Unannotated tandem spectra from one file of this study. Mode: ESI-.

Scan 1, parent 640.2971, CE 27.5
strong (>30%): 61.9883

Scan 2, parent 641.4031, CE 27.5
strong (>30%): 211.1338 331.1887 262.1181
medium (5-30%): 61.9883 261.1102 97.0294 253.0877 387.1227 357.0775 183.1386 372.1003 212.1370 309.2067
weak (<5%): 294.1103 447.2236 329.0804 59.0137 332.1936 238.0634 69.0344 152.9958 78.9589 71.0137 291.1956 193.1229 388.1265

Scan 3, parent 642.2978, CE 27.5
strong (>30%): 61.9883
weak (<5%): 445.1500

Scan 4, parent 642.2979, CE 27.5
strong (>30%): 61.9883
weak (<5%): 220.0613 188.0352

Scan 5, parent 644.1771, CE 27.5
strong (>30%): 61.9883 179.0349 135.0452
medium (5-30%): 581.1813 482.1686 371.0911 386.1156 481.1636 434.1121 59.0138 435.1173
weak (<5%): 401.1408 582.1843 134.0374 180.0381 450.1425 343.0960 418.1161 436.1271 71.0138 225.0539 449.1374

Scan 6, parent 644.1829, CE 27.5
strong (>30%): 61.9883
medium (5-30%): 419.1342 257.0818

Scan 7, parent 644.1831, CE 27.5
strong (>30%): 61.9883
medium (5-30%): 257.0817 419.1342

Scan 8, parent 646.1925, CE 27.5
strong (>30%): 61.9883
weak (<5%): 181.0505

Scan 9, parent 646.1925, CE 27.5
strong (>30%): 61.9883

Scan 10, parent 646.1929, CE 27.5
strong (>30%): 61.9883

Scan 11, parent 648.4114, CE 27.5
strong (>30%): 61.9883

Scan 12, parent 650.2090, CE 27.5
strong (>30%): 127.0765 481.1709 171.0661
medium (5-30%): 61.9883 147.0451 482.1741
weak (<5%): 59.0138 161.0605 71.0138 128.0795 172.0700

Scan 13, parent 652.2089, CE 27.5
strong (>30%): 61.9883

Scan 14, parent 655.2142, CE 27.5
strong (>30%): 655.2140 623.1877 311.1035
medium (5-30%): 295.0722 337.0827 387.1202 255.0771 315.0984 309.0878 267.0409 355.0936 283.0718 267.0771 281.0565 226.0387 282.0644 281.0928 624.1877 241.0615 253.0608 310.0940
weak (<5%): 240.0505 369.1089 218.0455 283.1076 267.1133 212.0732 160.0403

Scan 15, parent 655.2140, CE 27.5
strong (>30%): 623.1881 655.2144 311.1037
medium (5-30%): 295.0724 337.0829 309.0880 624.1928 267.0416 255.0773 283.0729 267.0779 387.1203 355.0937 315.0986 282.0649 226.0382 281.0937 281.0570 283.1090
weak (<5%): 212.0742 241.0622 294.0645 310.0957 188.0355 267.1142 240.0548 517.1482 160.0403

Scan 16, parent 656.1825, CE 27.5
strong (>30%): 61.9883

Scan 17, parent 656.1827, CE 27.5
strong (>30%): 61.9883

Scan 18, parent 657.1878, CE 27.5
strong (>30%): 315.0717 108.0216 152.0113
medium (5-30%): 153.0192 109.0296
weak (<5%): 316.0760

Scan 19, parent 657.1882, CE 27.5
strong (>30%): 315.0721 108.0217 152.0115
medium (5-30%): 109.0298 153.0194
weak (<5%): 316.0751 165.0196

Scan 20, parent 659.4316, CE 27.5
strong (>30%): 59.0138
weak (<5%): 61.9882 255.2335 78.9591

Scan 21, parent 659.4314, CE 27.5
strong (>30%): 59.0138
weak (<5%): 61.9882 78.9591 70.0065

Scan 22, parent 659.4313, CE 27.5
strong (>30%): 59.0138
medium (5-30%): 61.9881 78.9591
weak (<5%): 255.2330 279.2332 152.9954 118.1290 641.3495 126.9047 151.9906 325.1989 588.7538

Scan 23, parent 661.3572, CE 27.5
strong (>30%): 277.2171 59.0138
medium (5-30%): 78.9591 279.2326 152.9959 278.2211
weak (<5%): 643.3604 61.9883 209.1184 415.2251 201.1133

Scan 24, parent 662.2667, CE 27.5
strong (>30%): 61.9883 567.2442 313.1443
medium (5-30%): 331.1547 188.0478 59.0137 187.0401 568.2477 295.1332 599.2695 146.0372 269.1189 159.0453
weak (<5%): 287.1289 71.0139 285.1496 163.0408 89.0245 101.0245 172.0537 314.1487 203.0563

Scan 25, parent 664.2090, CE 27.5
strong (>30%): 61.9883
medium (5-30%): 153.0557 154.0591
weak (<5%): 442.1696 441.1665 123.0453 440.1653 155.0605 127.0764 59.0137

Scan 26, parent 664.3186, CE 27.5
strong (>30%): 61.9883

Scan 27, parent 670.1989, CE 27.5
strong (>30%): 61.9883
weak (<5%): 88.9881

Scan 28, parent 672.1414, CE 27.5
strong (>30%): 61.9883
medium (5-30%): 609.1454 283.0246 285.0402 447.0927 255.0297 446.0853
weak (<5%): 284.0315 610.1511

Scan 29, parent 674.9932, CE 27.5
strong (>30%): 217.0028 374.9918 59.0138
medium (5-30%): 174.9923 532.9816 61.9883 359.0149 201.0253
weak (<5%): 192.9582 218.0058 375.9950

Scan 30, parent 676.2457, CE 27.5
strong (>30%): 61.9883

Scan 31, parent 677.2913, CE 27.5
strong (>30%): 595.2886 152.9958 78.9590 279.2327
medium (5-30%): 59.0138 241.0117 596.2924 96.9695 315.0478 223.0012
weak (<5%): 397.1342 280.2375 61.9881 71.0137 101.0244

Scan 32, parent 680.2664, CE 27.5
strong (>30%): 595.2885 152.9958 78.9590 279.2328
medium (5-30%): 241.0118 596.2944 96.9694 315.0475 61.9882 223.0020 280.2349
weak (<5%): 59.0137 121.0296 165.0192 680.2674 171.0067 445.2336

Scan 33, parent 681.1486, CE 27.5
strong (>30%): 116.9286
medium (5-30%): 99.9258 117.0194
weak (<5%): 117.9287 73.0294

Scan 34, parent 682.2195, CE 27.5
strong (>30%): 61.9883
medium (5-30%): 88.9880

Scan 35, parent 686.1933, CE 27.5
strong (>30%): 61.9883

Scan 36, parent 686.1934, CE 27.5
strong (>30%): 61.9883

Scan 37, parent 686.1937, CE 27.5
strong (>30%): 61.9883

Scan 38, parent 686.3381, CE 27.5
strong (>30%): 61.9883

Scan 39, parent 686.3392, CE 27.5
strong (>30%): 61.9883

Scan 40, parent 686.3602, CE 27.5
strong (>30%): 61.9883
medium (5-30%): 171.0662 127.0765
weak (<5%): 59.0138 643.2601 71.0138

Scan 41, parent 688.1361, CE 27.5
strong (>30%): 625.1406 299.0194 271.0245 301.0351
medium (5-30%): 462.0801 463.0876 300.0256 626.1443
weak (<5%): 61.9883 151.0036 243.0302 272.0273 302.0390

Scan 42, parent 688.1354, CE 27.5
strong (>30%): 625.1404 299.0194 271.0245 301.0350
medium (5-30%): 462.0801 463.0872 300.0254 626.1441 61.9883
weak (<5%): 151.0037 272.0282 243.0304 302.0395

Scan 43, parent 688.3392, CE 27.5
strong (>30%): 61.9883

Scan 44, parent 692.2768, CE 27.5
strong (>30%): 61.9883

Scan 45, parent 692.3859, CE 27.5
strong (>30%): 61.9883

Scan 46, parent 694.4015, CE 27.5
strong (>30%): 61.9883

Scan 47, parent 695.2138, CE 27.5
strong (>30%): 78.9590 695.2134 116.9285 196.8947 179.8920
medium (5-30%): 180.9000 115.9207 99.9257 152.9957 324.9420 499.1543 279.2333 659.1939 178.8841 516.1582 595.2925 96.9695 677.2012 61.9883 235.9196
weak (<5%): 194.8785 205.9073 236.9249 259.0212 221.9016 99.0088 517.1572 208.8942

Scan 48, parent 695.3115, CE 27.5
strong (>30%): 59.0138 695.3108
medium (5-30%): 78.9590

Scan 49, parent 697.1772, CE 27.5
strong (>30%): 59.0138
weak (<5%): 151.0764 121.0293 61.9883 655.4104

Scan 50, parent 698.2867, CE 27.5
strong (>30%): 61.9883
weak (<5%): 59.0137

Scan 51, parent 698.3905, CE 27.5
strong (>30%): 61.9883

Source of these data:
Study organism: Bletilla striata
MS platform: Q Exactive
Project: Reference metabolome of Bletilla striata, several tissues, redundant spectra removed
